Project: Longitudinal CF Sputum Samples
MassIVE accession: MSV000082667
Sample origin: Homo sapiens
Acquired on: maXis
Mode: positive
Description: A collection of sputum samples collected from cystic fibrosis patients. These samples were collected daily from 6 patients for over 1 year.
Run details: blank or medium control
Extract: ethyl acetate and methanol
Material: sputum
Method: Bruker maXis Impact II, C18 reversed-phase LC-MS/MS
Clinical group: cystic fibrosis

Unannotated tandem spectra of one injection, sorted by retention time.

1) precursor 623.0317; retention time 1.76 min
(371.964,26.59),(415.978,33.48),(477.988,48.61),(540.008,60.09),
(558.019,31.19),(623.037,100.00)

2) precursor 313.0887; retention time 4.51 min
(92.047,6.93),(108.042,24.40),(127.046,5.92),(155.064,10.54),
(156.009,48.10),(156.075,100.00),(157.080,5.05),(218.023,13.94),
(245.102,22.74),(311.080,31.62)

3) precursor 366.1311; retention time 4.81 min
(87.020,17.85),(106.061,50.54),(114.033,75.34),(146.057,17.50),
(160.039,100.00),(173.068,45.95),(201.065,35.86),(213.067,16.21),
(217.064,15.86),(259.071,21.56)

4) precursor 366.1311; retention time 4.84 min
(87.021,20.00),(106.061,70.02),(114.033,95.70),(118.062,12.90),
(160.041,100.00),(173.068,31.01),(201.064,35.86),(213.065,17.90),
(259.074,14.27),(333.091,31.45)

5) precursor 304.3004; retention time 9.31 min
(80.045,13.94),(145.095,5.26),(304.301,100.00)

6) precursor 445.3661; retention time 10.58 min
(97.060,7.28),(109.096,4.94),(123.038,6.62),(123.075,6.74),
(137.059,4.88),(179.105,4.14),(181.082,7.21),(237.107,4.48),
(443.351,13.56),(445.367,100.00)

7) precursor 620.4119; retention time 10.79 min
(97.060,10.50),(123.038,20.26),(137.056,10.41),(181.080,15.20),
(209.076,13.44),(267.117,9.39),(329.158,8.84),(335.149,11.88),
(617.470,9.58),(620.413,100.00)

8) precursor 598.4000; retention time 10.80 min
(123.039,34.50),(181.081,10.50),(183.062,9.60),(193.084,9.52),
(197.076,10.99),(207.096,11.63),(237.109,11.47),(255.118,10.50),
(323.147,10.33),(598.398,100.00)

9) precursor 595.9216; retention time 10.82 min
(123.038,100.00),(137.053,31.91),(179.101,20.45),(181.084,31.18),
(237.110,21.95),(255.121,28.69),(279.120,30.42),(295.156,23.69),
(307.159,22.45),(310.311,43.90)

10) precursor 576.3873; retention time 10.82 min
(121.059,7.41),(123.036,11.66),(137.055,6.93),(193.081,7.14),
(237.105,9.47),(279.122,7.48),(329.158,6.59),(573.412,7.96),
(573.448,9.33),(576.387,100.00)

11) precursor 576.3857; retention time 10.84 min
(89.056,15.33),(95.081,6.43),(123.039,12.72),(137.056,11.26),
(163.107,6.43),(181.082,9.99),(193.085,9.48),(237.110,7.82),
(573.424,9.74),(576.384,100.00)

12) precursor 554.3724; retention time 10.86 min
(123.039,26.37),(137.055,9.80),(181.080,13.27),(193.082,13.45),
(209.077,14.51),(237.110,22.62),(279.122,10.51),(295.149,11.49),
(307.158,10.51),(554.373,100.00)
